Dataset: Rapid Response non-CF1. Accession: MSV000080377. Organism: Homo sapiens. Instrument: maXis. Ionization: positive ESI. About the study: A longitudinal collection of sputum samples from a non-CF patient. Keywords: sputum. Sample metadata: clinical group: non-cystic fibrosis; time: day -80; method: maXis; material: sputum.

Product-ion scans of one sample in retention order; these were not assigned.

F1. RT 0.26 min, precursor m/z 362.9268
- major (over 25%): 185.042, 203.052
- moderate (5 to 25%): 112.894, 114.895, 127.067, 184.091, 184.180, 186.914, 201.136, 202.107, 204.055
- minor (up to 5%): 180.904, 305.087

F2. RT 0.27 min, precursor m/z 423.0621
- major (over 25%): 203.051, 365.104
- moderate (5 to 25%): 112.893, 180.901, 185.040, 204.053, 267.046, 366.109
- minor (up to 5%): 98.914, 122.967, 132.986, 186.045, 191.867, 202.935, 226.042, 305.092, 312.215, 366.028

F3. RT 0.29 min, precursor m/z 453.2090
- major (over 25%): 453.209
- moderate (5 to 25%): 112.892, 180.901
- minor (up to 5%): 96.923, 114.890, 150.975, 173.124, 174.044, 186.909, 203.050, 214.994, 238.861, 244.809, 267.046, 276.956, 338.818, 383.078, 393.201

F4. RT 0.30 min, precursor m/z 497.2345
- major (over 25%): 497.234
- moderate (5 to 25%): 203.052, 365.100
- minor (up to 5%): 96.923, 104.989, 112.893, 134.997, 140.066, 158.921, 159.025, 185.041, 196.874, 212.851, 267.046, 314.841, 318.861, 320.799, 366.106

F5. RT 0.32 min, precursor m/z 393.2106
- major (over 25%): 393.211
- minor (up to 5%): 96.920, 98.921, 104.993, 112.043, 136.941, 164.931, 180.904, 205.080, 211.133, 214.061, 261.136, 349.176, 355.981

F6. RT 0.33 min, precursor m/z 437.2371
- major (over 25%): 437.237
- moderate (5 to 25%): 96.920, 164.929, 203.051, 365.106
- minor (up to 5%): 80.943, 91.917, 136.941, 185.041, 196.870, 196.899, 212.140, 218.925, 226.059, 261.067, 283.178, 381.079, 429.254

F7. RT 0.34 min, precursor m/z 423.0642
- major (over 25%): 185.042, 203.052, 365.105
- moderate (5 to 25%): 142.948, 185.073, 244.079, 366.110
- minor (up to 5%): 104.990, 112.893, 177.012, 184.069, 186.045, 187.058, 196.878, 241.005, 242.080, 271.057, 361.998

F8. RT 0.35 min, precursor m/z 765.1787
- major (over 25%): 365.106
- moderate (5 to 25%): 366.109, 367.108, 381.079, 423.063, 425.059, 527.153
- minor (up to 5%): 80.946, 114.891, 145.048, 164.932, 180.904, 203.051, 222.890, 278.878, 284.893, 424.069, 485.069

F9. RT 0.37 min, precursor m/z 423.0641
- major (over 25%): 203.051, 365.105
- moderate (5 to 25%): 97.031, 142.946, 152.030, 156.937, 185.040, 241.086, 245.062, 365.179, 366.108
- minor (up to 5%): 80.944, 114.060, 187.066, 228.053, 244.078, 267.038, 305.081

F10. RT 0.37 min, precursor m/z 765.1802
- major (over 25%): 365.105, 423.063
- moderate (5 to 25%): 366.109, 381.079, 425.060
- minor (up to 5%): 97.025, 158.921, 185.037, 203.055, 219.030, 365.169, 367.114, 382.077, 387.086, 424.072, 487.065, 527.155, 689.213

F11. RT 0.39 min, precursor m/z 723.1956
- major (over 25%): 381.079
- moderate (5 to 25%): 219.027, 365.104, 382.083, 383.078
- minor (up to 5%): 142.951, 178.834, 203.058, 219.075, 236.738, 279.976, 343.866, 366.110, 379.125, 382.138, 438.778, 527.160, 625.087

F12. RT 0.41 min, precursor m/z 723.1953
- major (over 25%): 365.104, 381.079
- moderate (5 to 25%): 284.890, 366.110, 382.082, 383.081
- minor (up to 5%): 180.899, 182.994, 196.881, 201.009, 203.063, 226.053, 325.937, 372.736, 377.966, 381.164, 384.067, 527.154

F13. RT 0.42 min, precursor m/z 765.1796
- major (over 25%): 365.106
- moderate (5 to 25%): 145.048, 185.044, 205.063, 271.015, 280.033, 320.921, 366.107, 367.108, 381.073, 423.067, 423.140, 425.058, 426.072, 427.069, 442.827, 473.107, 689.210

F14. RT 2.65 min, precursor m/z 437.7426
- major (over 25%): 127.084, 129.101, 155.080, 244.129, 283.176, 380.230
- moderate (5 to 25%): 126.053, 147.075, 156.082, 167.118, 186.121, 227.101, 244.161, 252.133, 253.139, 312.179, 349.188, 360.700

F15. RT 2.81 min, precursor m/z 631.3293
- major (over 25%): 155.082, 244.128, 312.184, 360.710, 380.228, 496.263, 526.296, 623.350, 624.355
- moderate (5 to 25%): 214.131, 297.159, 331.156, 347.692, 409.724, 465.228, 477.285, 506.789, 625.347

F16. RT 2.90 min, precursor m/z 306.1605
- major (over 25%): 83.059, 84.076, 93.051, 97.072, 110.071, 112.086, 121.084, 130.103, 132.042, 132.081, 175.105, 176.120, 182.079, 187.059, 214.099, 225.097, 243.109, 306.164

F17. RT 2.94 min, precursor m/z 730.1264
- major (over 25%): 127.086, 155.077, 244.129
- moderate (5 to 25%): 101.075, 147.078, 156.085, 167.113, 204.082, 245.132, 252.131, 309.141, 331.159, 332.165, 366.114, 375.200, 396.724, 446.247, 504.871

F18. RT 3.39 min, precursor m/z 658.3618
- major (over 25%): 279.133, 394.205
- moderate (5 to 25%): 135.070, 202.854, 207.043, 234.136, 264.141, 365.101, 373.734, 386.739, 435.254, 484.278, 488.251, 490.560, 545.308, 562.840, 656.337, 658.353

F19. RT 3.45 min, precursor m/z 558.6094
- major (over 25%): 159.088, 183.147, 188.070
- moderate (5 to 25%): 124.060, 188.104, 189.069, 205.098, 206.092, 213.154, 292.182, 310.838, 311.171, 336.150, 409.201, 415.234, 471.150, 544.766, 550.795

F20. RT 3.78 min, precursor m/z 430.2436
- major (over 25%): 216.124, 271.060
- moderate (5 to 25%): 85.035, 85.964, 86.096, 115.038, 115.064, 123.116, 155.028, 158.002, 159.065, 215.064, 242.056, 246.081, 299.188, 323.147, 337.194, 410.119

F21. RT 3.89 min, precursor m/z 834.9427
- major (over 25%): 229.155
- moderate (5 to 25%): 230.157, 286.178, 328.227, 332.120, 355.122, 432.517, 462.748, 472.199, 473.245, 566.208, 584.340, 639.198, 662.197, 672.351, 699.242, 797.400, 818.919

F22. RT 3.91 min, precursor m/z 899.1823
- major (over 25%): 286.173, 287.179
- moderate (5 to 25%): 129.101, 183.156, 198.834, 201.122, 204.082, 228.168, 318.199, 325.183, 376.009, 385.254, 411.940, 412.251, 483.134, 558.957, 766.269, 779.105

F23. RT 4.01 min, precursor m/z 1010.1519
- major (over 25%): 244.128
- moderate (5 to 25%): 129.062, 147.078, 204.081, 245.133, 275.131, 314.271, 365.107, 384.225, 388.155, 389.183, 632.039, 633.310, 721.845, 722.351, 818.867, 1007.026, 1007.533

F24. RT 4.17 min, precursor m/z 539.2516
- major (over 25%): 263.139, 264.142
- moderate (5 to 25%): 54.948, 84.079, 110.070, 120.077, 126.060, 174.953, 200.137, 207.125, 244.086, 249.118, 265.105, 265.157, 267.222, 269.143, 277.113, 382.902

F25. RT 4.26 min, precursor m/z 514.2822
- major (over 25%): 86.093, 114.071, 128.070, 173.132, 197.127, 201.071, 203.098, 236.148, 239.102, 254.164, 295.137, 298.181, 313.159, 379.230, 397.242, 407.659, 428.245, 454.104

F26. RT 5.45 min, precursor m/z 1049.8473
- major (over 25%): 365.277, 707.564, 708.567
- moderate (5 to 25%): 240.230, 299.305, 366.284, 367.286, 533.412, 709.576, 710.563
- minor (up to 5%): 259.868, 336.037, 366.133, 533.536, 639.272, 699.718, 707.652, 973.525

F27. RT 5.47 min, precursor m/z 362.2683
- major (over 25%): 240.231, 262.214, 307.272
- moderate (5 to 25%): 126.051, 150.085, 241.234
- minor (up to 5%): 70.092, 81.066, 105.030, 110.070, 136.069, 235.086, 241.148, 272.129, 303.234, 308.274, 321.301, 353.244

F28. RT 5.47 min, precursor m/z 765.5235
- major (over 25%): 365.277, 366.280
- moderate (5 to 25%): 86.096, 126.048, 188.953, 208.080, 240.227, 262.213, 299.314, 299.359, 307.264, 343.689, 365.335, 485.308, 488.365, 707.566, 708.559, 709.564

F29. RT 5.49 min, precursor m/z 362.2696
- major (over 25%): 126.051, 240.231, 262.213, 307.270
- moderate (5 to 25%): 93.122, 110.066, 151.095, 191.123, 202.104, 242.914, 248.206, 304.176, 308.275, 314.194, 338.201
- minor (up to 5%): 109.101, 146.058, 250.177

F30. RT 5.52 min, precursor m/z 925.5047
- major (over 25%): 365.275, 922.010, 923.020
- moderate (5 to 25%): 116.901, 129.101, 174.060, 186.089, 189.032, 203.140, 212.039, 287.133, 295.144, 365.316, 405.366, 423.366, 424.367, 441.373, 720.195

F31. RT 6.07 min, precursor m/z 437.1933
- major (over 25%): 437.193
- moderate (5 to 25%): 303.116
- minor (up to 5%): 107.083, 119.080, 120.082, 121.091, 144.035, 198.181, 199.103, 209.134, 224.096, 259.093, 264.083, 297.176, 303.158, 311.224, 345.024, 355.175

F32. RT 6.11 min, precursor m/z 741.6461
- major (over 25%): 268.263, 437.194
- moderate (5 to 25%): 119.080, 123.116, 133.088, 184.072, 189.087, 202.085, 269.264, 269.313, 323.272, 371.328, 372.330, 393.312, 394.308, 406.183, 437.270, 438.195

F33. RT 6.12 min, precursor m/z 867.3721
- major (over 25%): 453.168, 454.170
- moderate (5 to 25%): 455.170
- minor (up to 5%): 393.305, 394.312, 437.191, 454.260, 455.288, 456.169

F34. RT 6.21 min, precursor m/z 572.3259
- major (over 25%): 120.953, 289.142
- moderate (5 to 25%): 119.084, 122.953, 162.106, 192.163, 221.053, 233.094, 250.154, 262.106, 273.041, 286.277, 290.153, 290.341, 291.138, 303.175, 311.806, 495.304

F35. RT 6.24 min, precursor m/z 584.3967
- major (over 25%): 284.188
- moderate (5 to 25%): 136.913, 139.000, 150.071, 153.950, 167.090, 170.122, 172.939, 191.175, 254.154, 268.267, 285.192, 289.138, 301.254, 319.189, 323.150, 341.118, 417.210

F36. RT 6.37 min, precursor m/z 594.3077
- major (over 25%): 311.125
- moderate (5 to 25%): 115.857, 120.951, 140.142, 142.939, 252.180, 268.892, 288.904, 293.217, 312.131, 313.132, 337.109, 351.155, 352.863, 385.266, 436.944, 450.278, 544.362

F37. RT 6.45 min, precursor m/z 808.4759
- major (over 25%): 483.249, 542.322, 543.327
- moderate (5 to 25%): 122.055, 337.279, 338.276, 484.252, 520.356, 522.260, 544.337
- minor (up to 5%): 146.982, 184.077, 214.797, 322.280, 437.269, 482.969, 495.341, 538.488

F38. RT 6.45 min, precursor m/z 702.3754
- major (over 25%): 184.073, 702.376
- moderate (5 to 25%): 100.993, 120.076, 125.000, 185.078, 187.105, 246.237, 328.061, 337.271, 342.136, 411.163, 435.155, 507.237, 508.240, 539.319, 558.282, 677.865

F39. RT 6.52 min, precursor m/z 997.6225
- major (over 25%): 520.340, 521.342
- moderate (5 to 25%): 104.104, 184.071, 522.347, 542.321
- minor (up to 5%): 107.945, 331.194, 418.901, 434.339, 445.332, 500.984, 502.330, 520.426, 521.424, 524.104, 543.315, 701.392

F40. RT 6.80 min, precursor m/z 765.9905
- major (over 25%): 184.071, 496.337, 518.321, 519.320, 522.354
- moderate (5 to 25%): 104.107, 185.077, 421.344, 459.258, 485.269, 497.344, 510.365, 523.367, 545.339, 650.216, 762.577, 762.629, 763.607

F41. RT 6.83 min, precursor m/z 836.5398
- major (over 25%): 518.322, 544.336, 545.343
- moderate (5 to 25%): 86.093, 104.104, 116.067, 146.982, 184.073, 231.199, 239.229, 285.038, 378.952, 421.341, 432.861, 434.260, 485.261, 520.317, 544.428

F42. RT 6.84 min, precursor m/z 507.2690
- major (over 25%): 184.072, 195.002, 313.274, 314.278, 507.268
- moderate (5 to 25%): 86.093, 104.105, 115.039, 124.997, 168.073, 176.990, 185.072, 193.193, 269.072, 353.268, 416.216, 446.264, 504.326

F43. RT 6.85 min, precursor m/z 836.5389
- major (over 25%): 184.075, 485.260, 518.320, 539.323, 544.339
- moderate (5 to 25%): 104.106, 117.099, 180.129, 211.139, 213.163, 420.208, 421.331, 459.245, 486.274, 503.269, 519.327, 540.311, 545.343

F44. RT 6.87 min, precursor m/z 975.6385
- major (over 25%): 496.339, 497.346
- moderate (5 to 25%): 104.106, 221.986, 313.277, 315.273, 438.298, 478.326, 482.365, 483.376, 492.301, 498.357, 518.323, 519.314, 522.366, 544.339, 562.313, 884.432

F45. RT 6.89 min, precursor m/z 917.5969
- major (over 25%): 438.300, 480.307, 482.359
- moderate (5 to 25%): 297.214, 339.287, 340.292, 419.257, 460.283, 462.300, 481.309, 482.260, 482.417, 483.270, 483.361, 484.368, 485.263, 519.329, 544.340

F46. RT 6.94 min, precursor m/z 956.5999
- major (over 25%): 522.356, 523.359
- moderate (5 to 25%): 104.106, 184.073, 438.298, 524.364, 544.343
- minor (up to 5%): 339.276, 418.249, 420.288, 433.495, 439.302, 480.300, 485.260, 519.329, 525.354, 539.323, 545.334

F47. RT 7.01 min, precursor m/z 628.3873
- major (over 25%): 120.954, 317.176, 339.162
- moderate (5 to 25%): 96.045, 113.094, 163.064, 172.945, 190.100, 257.209, 285.125, 298.308, 302.985, 318.252, 330.304, 334.203, 350.797, 489.135, 532.567

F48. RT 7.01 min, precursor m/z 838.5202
- major (over 25%): 104.103, 485.268, 544.335, 545.337
- moderate (5 to 25%): 83.080, 146.984, 257.129, 339.158, 368.251, 377.815, 399.198, 459.014, 485.335, 508.392, 541.208, 546.335, 577.500, 578.505

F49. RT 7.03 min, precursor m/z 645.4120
- major (over 25%): 120.953, 317.175
- moderate (5 to 25%): 89.058, 138.963, 154.928, 190.950, 208.961, 212.105, 312.217, 317.387, 318.185, 319.169, 334.196, 339.159, 341.307, 459.223, 538.358, 555.175

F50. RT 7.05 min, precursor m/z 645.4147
- major (over 25%): 120.955, 317.175
- moderate (5 to 25%): 122.970, 190.950, 261.097, 285.286, 312.228, 314.208, 315.280, 318.180, 319.166, 333.129, 336.195, 369.167, 469.297, 544.186, 553.177, 608.348

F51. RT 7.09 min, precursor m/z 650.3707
- major (over 25%): 339.157
- moderate (5 to 25%): 115.035, 120.955, 122.953, 142.938, 147.112, 182.122, 216.154, 242.270, 255.173, 319.164, 340.161, 341.147, 341.156, 352.281, 355.122, 357.170, 360.209

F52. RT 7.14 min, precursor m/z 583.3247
- major (over 25%): 98.983, 155.010, 242.285, 267.269, 341.305
- moderate (5 to 25%): 85.105, 109.028, 109.103, 125.130, 149.016, 151.108, 225.014, 287.265, 292.228, 317.213, 343.327, 429.324, 470.263

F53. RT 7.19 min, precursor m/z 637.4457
- major (over 25%): 317.210, 343.224
- moderate (5 to 25%): 52.051, 61.017, 102.063, 117.091, 187.146, 247.205, 264.762, 318.213, 341.215, 344.224, 346.137, 365.139, 365.195, 367.235, 466.997, 535.329

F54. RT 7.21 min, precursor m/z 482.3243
- major (over 25%): 341.305, 342.308
- moderate (5 to 25%): 85.100, 95.084, 109.101, 121.102, 123.123, 124.996, 140.066, 142.021, 146.079, 189.120, 245.140, 285.272, 292.252, 296.221, 310.315, 372.268

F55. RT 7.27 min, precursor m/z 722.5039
- major (over 25%): 184.072, 186.078, 247.205, 335.256, 361.275
- moderate (5 to 25%): 87.041, 89.059, 133.087, 166.093, 177.111, 187.110, 209.122, 279.165, 340.318, 428.048, 429.253, 661.440, 720.482

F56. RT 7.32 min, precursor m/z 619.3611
- major (over 25%): 341.208, 342.212
- moderate (5 to 25%): 301.140, 341.273, 343.219
- minor (up to 5%): 133.084, 165.094, 238.175, 264.284, 287.015, 291.223, 302.144, 317.165, 325.080, 342.066, 347.181, 473.177, 515.170

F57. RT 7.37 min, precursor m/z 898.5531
- major (over 25%): 341.306, 464.313, 482.325, 483.327
- moderate (5 to 25%): 221.897, 247.083, 310.310, 342.308, 421.269, 452.141, 461.203, 465.230, 482.383, 485.339, 487.285, 491.278, 526.251, 526.292

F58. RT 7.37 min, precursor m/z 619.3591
- major (over 25%): 341.208, 342.211
- moderate (5 to 25%): 107.133, 149.021, 150.024, 155.003, 247.201, 275.233, 294.253, 301.141, 320.223, 338.265, 342.058, 345.243, 351.241, 422.285, 493.183, 540.015

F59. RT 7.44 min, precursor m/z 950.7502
- major (over 25%): 524.372
- moderate (5 to 25%): 104.113, 184.070, 186.068, 324.324, 427.391, 435.715, 440.279, 449.368, 506.349, 525.372, 526.373, 546.355, 547.381, 575.255, 950.760
- minor (up to 5%): 275.144, 442.154

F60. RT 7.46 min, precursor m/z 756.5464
- major (over 25%): 184.072
- moderate (5 to 25%): 86.098, 87.099, 146.980, 185.080, 189.084, 271.254, 279.245, 307.263, 341.298, 363.180, 393.314, 448.306, 449.363, 502.332, 514.474, 546.350, 552.484
